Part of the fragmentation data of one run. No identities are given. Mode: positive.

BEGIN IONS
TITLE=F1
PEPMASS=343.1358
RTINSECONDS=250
91.0595 6
105.0323 65
106.0358 4
117.0076 6
128.1110 6
137.0607 6
141.1099 6
143.0674 6
155.1130 10
157.1176 6
163.0736 100
164.0790 11
185.0439 6
192.0349 6
209.0937 6
211.1398 6
226.0615 6
227.0849 7
229.1147 6
243.0739 6
247.0414 5
267.1502 7
268.1650 7
281.1727 7
287.1638 6
291.1931 5
292.1933 6
299.1914 6
325.2413 6
END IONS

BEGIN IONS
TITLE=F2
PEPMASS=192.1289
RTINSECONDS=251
91.0576 11
100.0752 9
105.0329 26
105.0745 8
109.9245 9
119.0471 100
119.0813 10
120.0494 8
123.0394 9
131.0827 13
133.0972 11
146.9916 11
150.1881 8
151.9622 9
155.1073 9
159.0424 11
161.0539 8
164.0685 10
165.9738 12
167.0641 11
170.9669 11
172.0918 10
173.1262 8
174.0980 9
175.0700 9
176.9718 10
182.0729 11
END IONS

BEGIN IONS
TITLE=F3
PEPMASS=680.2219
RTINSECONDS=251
105.0337 6
123.0781 4
143.0651 4
144.0775 4
149.0588 4
181.0816 4
195.1275 4
209.0822 4
218.0009 4
225.1119 5
285.1606 5
307.1937 4
317.2065 4
325.0874 4
337.1019 51
338.1062 12
357.2060 4
364.7264 4
365.1336 100
365.2582 4
366.1363 21
369.2435 4
391.7340 4
396.7909 4
400.9005 4
401.6651 4
403.1168 4
452.1913 4
452.2759 4
470.2644 4
476.1375 4
511.9797 4
530.6999 5
555.3362 4
574.1874 5
622.8358 4
END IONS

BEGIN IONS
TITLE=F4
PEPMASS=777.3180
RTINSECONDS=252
105.0674 60
107.0503 56
115.0503 58
126.0648 58
131.0843 80
143.1160 64
147.0815 100
154.0575 60
157.1003 62
169.0813 58
174.1348 64
183.1153 58
195.0983 91
232.1432 67
235.1473 58
294.1713 60
335.0891 56
375.2322 56
385.1276 60
406.4008 67
418.1599 62
419.1588 56
433.2486 91
435.1689 62
504.0751 58
520.7806 62
545.8429 82
574.5353 60
590.3546 73
624.4099 62
637.5291 69
643.0931 73
679.6110 60
691.3697 62
719.7056 64
757.0167 58
END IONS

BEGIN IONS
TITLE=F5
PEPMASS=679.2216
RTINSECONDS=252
102.0559 4
107.0464 5
115.0673 4
131.0873 4
137.0584 4
149.0209 4
161.0925 4
197.0987 4
205.1253 4
206.0718 4
227.1402 5
256.1047 4
270.0797 4
285.8393 5
311.6997 4
315.1244 4
316.1894 4
335.1365 7
337.1038 43
337.1921 7
338.1070 10
339.1110 4
347.2067 4
365.1343 100
366.1363 20
367.1401 7
372.2372 4
385.1987 4
463.2504 5
465.2638 4
503.1961 4
517.8040 4
518.9084 5
528.6638 4
552.2998 4
674.6289 4
END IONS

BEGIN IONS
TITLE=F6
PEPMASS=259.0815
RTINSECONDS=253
97.0690 37
113.0586 100
136.0293 46
145.1199 33
147.1121 35
154.0896 40
159.1379 39
160.9940 49
163.0692 35
164.0791 37
167.1463 37
173.1471 37
189.1065 40
189.1612 37
191.0993 42
197.0122 33
201.1921 35
214.1114 35
224.1167 46
224.1644 47
225.1407 35
227.1060 47
232.1340 40
235.0629 37
237.0947 37
241.0757 35
257.2111 33
257.2441 79
END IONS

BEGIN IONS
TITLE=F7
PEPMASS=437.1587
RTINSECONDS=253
105.0684 17
109.0612 16
121.0637 15
131.0804 25
147.0832 15
153.0690 17
157.0952 16
166.0557 19
178.0870 15
181.0496 14
185.1278 15
201.1129 26
223.1594 13
225.1358 13
229.0456 15
235.1336 23
235.1639 15
236.1405 14
237.1314 13
264.1884 13
277.1468 19
295.1562 14
301.1790 13
307.2369 19
313.2081 14
340.1119 17
341.1283 16
346.1886 15
352.1177 13
377.1513 100
401.0876 16
401.2131 15
426.2237 17
434.2596 14
435.2330 28
435.2729 38
END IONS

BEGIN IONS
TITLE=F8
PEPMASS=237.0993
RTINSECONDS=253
93.0701 8
95.0833 8
97.0651 6
105.0113 8
105.0310 26
106.0360 13
115.0735 39
116.0773 15
117.0657 6
135.1172 6
139.0463 9
146.9916 7
160.0821 7
160.9890 8
163.0730 100
165.1424 6
172.0318 8
179.0754 6
191.1296 6
194.9998 8
209.0707 6
215.0579 9
217.1183 8
226.1482 8
227.0563 5
230.1029 7
END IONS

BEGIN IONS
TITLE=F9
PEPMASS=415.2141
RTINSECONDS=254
109.0998 8
123.0759 8
125.0936 53
133.0889 7
153.0886 7
171.1000 43
172.1094 9
175.1060 8
181.0482 9
189.1108 35
190.0593 7
190.1180 7
191.1077 8
209.1136 14
216.9456 8
227.1281 100
228.1278 22
229.1270 8
235.1275 7
239.1166 10
240.0706 10
249.0619 7
259.0895 27
260.0891 11
261.1067 31
282.1039 7
309.1638 9
361.2358 14
365.2243 7
368.1329 9
375.2199 7
379.2448 9
385.1514 7
396.2449 14
397.2210 27
398.2204 7
END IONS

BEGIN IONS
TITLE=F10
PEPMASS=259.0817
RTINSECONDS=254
105.0318 61
119.0835 61
127.0355 100
134.0563 76
134.0931 58
141.0911 70
149.0574 70
152.0800 76
163.1480 70
164.0751 73
176.0712 70
186.9257 67
198.0014 73
207.0920 58
209.0508 82
213.1410 76
217.0862 91
236.1019 88
237.0997 76
243.2229 58
247.0892 64
257.0761 70
257.2528 52
END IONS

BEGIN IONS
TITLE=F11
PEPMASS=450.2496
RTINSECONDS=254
78.9721 3
107.0874 3
125.0937 7
136.0873 3
165.1067 3
227.1261 37
228.1289 3
236.0979 4
243.1361 3
245.0689 4
245.1364 100
246.1390 12
263.1523 3
301.1740 4
397.2188 15
398.2218 5
415.2319 49
416.2356 15
417.2355 3
END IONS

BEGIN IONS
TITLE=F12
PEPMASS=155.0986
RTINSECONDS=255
95.0482 9
95.0852 9
96.0542 3
96.0863 3
109.0628 5
109.0998 100
110.1032 20
113.0577 4
117.0679 4
119.0836 11
127.1117 3
137.0950 32
138.0971 9
END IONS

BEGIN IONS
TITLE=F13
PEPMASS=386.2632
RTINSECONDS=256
109.0717 26
110.0665 25
120.0597 32
121.0583 25
122.0823 24
134.0699 38
147.0863 24
149.1230 24
166.0611 25
176.1000 30
182.0902 100
184.1069 24
189.1068 27
212.1253 29
223.0617 25
225.1391 26
233.1168 49
240.2309 29
246.1308 32
250.1464 69
251.1026 27
251.1606 31
258.1932 26
259.0245 24
265.1494 26
277.1306 24
287.1336 30
287.9848 29
306.1371 29
307.1920 24
311.1878 29
332.1865 26
341.2757 40
368.2841 31
383.2149 26
383.2772 25
END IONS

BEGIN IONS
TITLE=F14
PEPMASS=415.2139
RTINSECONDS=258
81.0707 10
95.0485 11
95.0853 12
107.0793 16
119.0467 10
125.0930 11
133.0982 9
143.1069 10
155.1008 9
163.0771 9
171.0972 57
172.0999 12
172.1234 13
177.0937 9
189.1110 22
190.1197 9
191.0391 10
195.1416 9
197.1129 10
209.1176 11
215.0690 12
227.1257 100
228.1299 23
259.0917 11
261.1067 10
266.1442 11
297.1732 12
378.2842 11
379.2392 15
381.2181 10
381.2559 25
385.2102 12
389.2791 10
396.2619 12
397.2217 51
398.2241 23
END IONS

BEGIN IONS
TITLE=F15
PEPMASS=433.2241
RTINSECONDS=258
107.0842 3
125.0952 6
171.1002 8
189.1102 5
227.1263 89
228.1279 15
245.1378 61
246.1400 6
247.1424 3
397.2216 24
398.2245 14
415.2309 100
416.2345 24
417.2358 6
END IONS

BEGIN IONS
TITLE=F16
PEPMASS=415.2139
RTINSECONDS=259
107.0833 29
121.0660 18
125.0951 29
159.9716 17
163.0770 15
167.0675 18
171.1007 39
178.0925 17
189.1098 58
205.1141 16
219.1387 18
222.1628 17
223.1328 20
227.1272 100
249.0996 17
258.2122 17
261.1107 29
262.1085 18
262.1696 16
279.1630 16
295.1920 18
295.2261 16
307.1779 16
311.1947 17
320.0885 22
354.2746 21
354.3076 19
360.2527 22
363.2264 22
377.2677 21
379.2901 16
381.2234 19
397.2173 39
398.2412 17
399.2339 21
413.3159 17
END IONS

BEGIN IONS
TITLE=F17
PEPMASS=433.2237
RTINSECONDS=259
91.0592 6
97.1011 8
101.1002 6
107.0851 7
111.0091 5
121.0595 5
139.0722 5
149.0574 5
171.0529 5
171.1016 14
172.1092 6
189.1124 9
195.1360 5
209.1485 8
219.1445 7
222.0472 5
223.1269 5
227.1259 100
228.1292 13
232.9255 5
245.1382 41
245.1834 6
247.1361 6
257.0921 5
259.1539 5
268.1523 5
270.1387 5
271.1624 6
306.1474 6
334.0893 5
357.1349 5
379.2436 6
397.2201 30
398.2223 11
415.2311 97
416.2332 23
END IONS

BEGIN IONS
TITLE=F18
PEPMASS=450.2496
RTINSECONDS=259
97.1004 6
105.0327 7
107.0841 7
115.0525 6
125.0936 6
149.0574 7
165.0878 7
167.0617 6
171.1205 7
195.1777 7
196.1733 6
227.1264 47
228.1328 6
231.1176 10
233.0682 6
241.1654 8
245.1375 33
250.1111 8
259.1172 7
261.0249 6
263.1526 7
275.9898 6
288.0960 8
320.2273 6
337.1086 7
364.1271 7
397.0884 6
397.2244 28
410.0767 6
415.2303 100
416.2371 26
429.2380 6
433.2056 9
447.2347 6
447.2760 6
450.2540 10
END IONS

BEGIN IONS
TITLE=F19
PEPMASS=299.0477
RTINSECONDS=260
105.0012 12
105.0329 19
106.9332 13
107.0474 96
111.0803 25
133.0654 13
134.0655 12
135.1242 15
157.0455 16
163.0668 23
163.1455 13
165.0863 14
169.0690 12
177.0906 42
188.9863 14
192.9996 12
205.0153 16
206.0176 12
210.0105 13
222.1301 16
223.0269 20
224.0256 20
228.9945 14
234.1225 12
245.1475 14
257.2467 37
266.9967 40
268.0009 14
271.1100 12
281.0477 100
282.0476 13
283.0518 15
283.1292 14
290.1682 16
297.0359 12
297.1590 13
END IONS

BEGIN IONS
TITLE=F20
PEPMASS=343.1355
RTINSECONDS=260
95.0465 3
105.0324 38
106.0376 3
113.0989 3
123.0803 4
133.1024 3
141.0864 3
153.0943 3
163.0731 100
164.0761 15
164.1093 3
165.0914 4
177.0909 4
193.1166 3
211.1284 4
225.0614 3
247.1660 4
267.1581 3
276.1053 4
277.0973 3
283.2369 3
299.1573 3
305.1219 3
310.1993 3
321.0531 3
325.2023 4
326.2016 5
327.1341 3
341.2619 5
341.3011 5
END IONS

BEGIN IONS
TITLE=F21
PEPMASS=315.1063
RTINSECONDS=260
85.0641 5
105.0324 25
106.0355 4
107.0475 33
108.0524 11
120.9960 4
121.0988 5
123.0811 6
133.0625 13
137.0562 5
149.0580 100
150.0604 7
161.0622 4
161.1329 4
167.0848 5
176.0738 5
177.0885 40
178.0865 6
181.0684 5
183.1154 4
188.0582 4
217.1125 4
223.1625 4
229.0858 6
243.1702 4
247.0672 5
250.0324 5
250.0638 5
277.2182 4
278.1872 5
279.1131 5
295.2260 5
297.1477 4
299.2811 7
313.1561 5
313.2041 4
END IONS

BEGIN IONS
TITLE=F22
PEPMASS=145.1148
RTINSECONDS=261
91.0557 10
98.1001 9
99.0812 10
103.0730 100
104.0053 12
107.0833 11
109.1007 30
115.0747 35
116.0776 21
117.0898 74
118.0919 19
122.0194 9
127.1114 14
END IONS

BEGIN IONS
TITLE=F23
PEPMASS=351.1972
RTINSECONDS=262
105.0358 31
121.0682 30
138.0518 33
183.1019 33
195.0970 33
195.1351 36
200.1051 34
207.1092 42
213.1583 37
215.0201 33
219.0444 31
222.0738 36
241.1592 36
247.1235 31
252.1684 34
265.1330 31
265.1609 37
266.0889 30
269.0874 36
271.0543 34
273.1368 36
277.2164 41
333.1995 30
333.2866 30
349.2008 100
END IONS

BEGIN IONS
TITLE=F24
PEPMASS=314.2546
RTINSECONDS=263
91.0520 4
105.0331 27
106.0387 4
107.0669 4
109.0986 8
122.1029 5
123.0767 4
129.0873 4
149.0576 100
151.0618 5
159.0475 5
177.0897 21
181.0898 4
195.1729 5
204.1187 5
207.0348 4
213.0539 4
230.1544 5
231.0873 4
233.1045 4
236.0765 4
245.1796 5
246.2336 4
249.2363 7
259.1715 7
269.1885 4
271.1002 5
277.2114 5
278.1839 5
278.2470 26
279.2463 4
295.2158 4
296.1833 5
296.2578 9
303.1456 5
312.2266 5
END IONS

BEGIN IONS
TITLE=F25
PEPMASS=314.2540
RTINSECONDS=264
95.0834 7
105.0318 50
106.0510 8
125.0957 7
128.1134 8
129.0873 7
149.0582 100
149.1254 7
150.0636 18
151.0471 7
157.0804 6
160.1074 10
163.0694 8
166.1302 7
171.0997 8
177.0906 16
181.0497 7
187.0454 6
191.0830 9
195.1082 7
207.1350 7
219.0821 7
220.0638 7
227.0612 8
230.1212 12
235.1702 7
239.1258 7
259.1669 12
263.2362 7
271.1297 7
278.0745 7
278.2425 15
279.2506 12
294.1817 7
312.2528 7
312.3250 7
END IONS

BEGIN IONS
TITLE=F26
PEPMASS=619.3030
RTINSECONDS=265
128.0392 53
129.0693 46
131.0851 74
140.8717 42
146.0892 54
149.0599 46
161.0295 40
176.1109 40
253.1355 40
255.2378 46
256.2350 68
257.2309 58
268.1654 42
307.1908 40
309.1360 46
309.1689 46
314.1437 42
336.2096 44
337.0969 72
351.2244 47
353.2270 42
365.1337 90
366.1363 47
367.1716 42
370.2188 51
413.1504 44
430.7430 54
438.1981 44
457.2712 100
457.7727 46
478.6751 42
496.2855 42
531.2549 42
537.6667 44
617.3539 47
617.5536 56
END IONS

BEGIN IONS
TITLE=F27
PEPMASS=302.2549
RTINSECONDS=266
95.0830 4
111.1181 3
112.0737 3
113.0609 4
183.1731 8
200.1980 4
236.2352 13
248.2346 6
249.2188 5
264.2344 6
266.2462 100
267.2492 14
268.2550 3
284.2569 8
END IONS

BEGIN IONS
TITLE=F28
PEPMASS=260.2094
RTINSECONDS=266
96.9555 14
105.0664 14
106.0847 100
127.1095 18
171.0269 16
178.9984 15
180.0426 17
187.0264 15
199.1653 58
200.1727 18
215.0464 18
226.1544 13
227.1616 11
237.0949 15
242.2058 16
251.1560 22
END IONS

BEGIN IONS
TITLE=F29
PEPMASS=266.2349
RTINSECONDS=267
91.0501 59
93.0721 56
106.0643 62
109.0998 71
110.1060 59
123.0784 82
134.1024 62
153.1287 59
155.1404 59
163.0744 56
170.1181 56
178.1164 68
179.0649 56
181.0898 68
181.1541 68
183.0697 62
189.0848 62
207.0949 79
223.1477 68
224.1080 65
231.2022 62
233.0408 68
233.1896 68
236.2359 41
237.0968 100
243.0711 59
247.0861 56
248.2393 56
249.1430 47
264.2389 59
END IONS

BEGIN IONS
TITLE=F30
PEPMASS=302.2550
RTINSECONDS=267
89.0221 4
107.0705 5
109.1007 4
113.0586 5
120.0770 5
129.0828 5
137.0841 6
149.1375 5
152.1143 6
160.9991 5
169.1211 5
175.1438 5
183.1712 8
201.2034 6
220.1079 4
229.1931 4
231.2155 5
234.2776 6
236.2358 25
242.1234 5
243.1608 6
248.2394 6
250.2208 5
251.2252 5
258.1834 5
261.1115 5
264.2279 13
265.2414 5
266.1213 5
266.2458 100
267.2494 26
271.1159 6
275.0986 6
284.2579 14
285.2735 6
294.1305 7
END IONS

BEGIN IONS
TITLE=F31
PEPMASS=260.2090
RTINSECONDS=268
105.0297 31
106.0864 67
109.0986 43
113.0608 38
156.0529 38
157.1152 43
159.1328 39
163.0464 36
167.1259 34
173.1158 41
175.1490 38
185.1279 49
192.9618 38
194.1013 43
195.0998 38
196.1015 39
197.0792 39
199.1636 100
203.1795 36
204.1527 33
205.1145 30
207.1006 31
209.1484 36
217.9864 36
219.0532 41
227.1596 28
233.0711 39
245.0681 38
258.1067 43
END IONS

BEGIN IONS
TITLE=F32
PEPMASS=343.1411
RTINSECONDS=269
105.0323 44
106.0377 7
125.0978 3
141.0934 3
163.0734 100
164.0779 18
165.0760 4
263.1199 3
273.0283 3
281.1128 3
291.1998 4
303.1905 3
321.1634 3
341.2275 4
END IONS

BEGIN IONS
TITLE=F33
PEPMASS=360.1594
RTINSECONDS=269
105.0319 28
163.0742 100
164.0759 10
165.0784 4
END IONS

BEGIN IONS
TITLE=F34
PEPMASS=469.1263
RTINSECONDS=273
110.0698 47
121.0354 54
121.0595 44
125.0957 54
138.0612 60
145.0195 63
149.1012 54
165.0940 58
188.0692 44
192.0765 54
223.8581 49
236.1286 51
247.1518 67
248.0621 51
261.1095 100
263.0718 51
291.1988 54
301.1207 47
331.2247 54
337.2073 47
340.7065 54
343.1046 51
345.1208 54
349.1510 58
357.2515 51
367.1991 51
413.2554 49
419.1773 49
422.1418 47
433.2553 54
434.2532 49
437.7071 51
440.2063 54
442.1691 47
467.2046 58
467.2706 81
END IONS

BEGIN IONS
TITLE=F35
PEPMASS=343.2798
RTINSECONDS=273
105.0321 5
163.0740 11
240.2313 100
241.2337 18
END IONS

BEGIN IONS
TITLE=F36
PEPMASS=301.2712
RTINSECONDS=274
91.0520 6
95.0853 14
104.0679 8
105.0325 8
113.0562 12
117.0013 5
122.0788 6
124.0461 5
133.0844 6
139.1098 5
150.9812 6
153.9689 5
163.1456 6
175.0860 5
177.0855 10
181.1568 5
183.0428 7
184.1770 6
203.1740 7
215.0435 6
220.9968 5
223.9741 5
226.0528 7
239.0183 5
240.2307 100
241.2347 25
245.0932 5
247.2393 5
250.2337 5
254.2485 10
255.1481 6
256.2258 5
257.1209 7
258.2538 6
269.0615 7
285.2745 12
END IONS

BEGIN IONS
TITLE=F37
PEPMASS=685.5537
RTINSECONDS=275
91.0520 7
93.0683 5
95.0485 6
105.0725 5
107.0504 5
150.0981 6
161.0850 7
165.0889 5
175.1122 5
179.0675 6
183.1746 5
184.0556 6
193.1028 5
240.0829 5
240.2300 100
241.0759 6
241.2339 19
243.2477 6
263.0943 7
275.1646 6
307.1779 5
309.2127 7
310.1994 6
335.1949 6
343.2936 89
344.2957 18
351.1337 6
355.1089 6
357.1950 6
359.2118 5
360.2035 6
365.1644 8
516.7642 6
519.2983 6
555.6600 6
632.2543 6
END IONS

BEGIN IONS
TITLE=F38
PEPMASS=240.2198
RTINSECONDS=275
95.0832 11
97.0984 14
99.0436 15
101.0561 11
105.0317 80
106.0324 21
109.0991 31
112.0747 11
116.0033 10
121.0615 15
123.1111 10
125.0977 11
138.9877 12
145.0647 11
157.0155 11
163.0740 100
163.1029 15
164.0733 12
167.0050 11
170.1023 14
172.0891 13
176.1079 12
183.1710 10
206.1059 16
209.1109 11
215.0986 12
219.1296 16
222.1062 10
END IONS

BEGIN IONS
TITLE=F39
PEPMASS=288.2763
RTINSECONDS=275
105.0314 27
106.0591 21
106.0838 86
109.0978 24
113.0578 21
113.0924 21
141.0036 21
153.1310 20
161.0627 18
181.1592 24
183.0991 22
196.0617 21
211.1687 19
212.1290 27
217.1944 25
219.2149 19
227.2497 21
234.1314 22
237.2140 20
241.2349 33
241.2856 20
245.0742 29
254.2468 78
257.1619 28
261.0791 19
263.0876 30
266.2508 21
270.2723 20
271.1912 41
271.2636 19
272.2545 100
273.1844 19
275.1248 20
286.2845 44
END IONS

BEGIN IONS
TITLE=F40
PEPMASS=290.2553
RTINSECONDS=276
207.1376 3
224.2342 4
225.1088 3
236.2353 4
242.2471 8
254.2440 53
255.2473 12
272.2559 49
273.2574 10
274.1911 4
288.2886 100
END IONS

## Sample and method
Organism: Homo sapiens
Instrument: maXis
Material: skin swab
Study: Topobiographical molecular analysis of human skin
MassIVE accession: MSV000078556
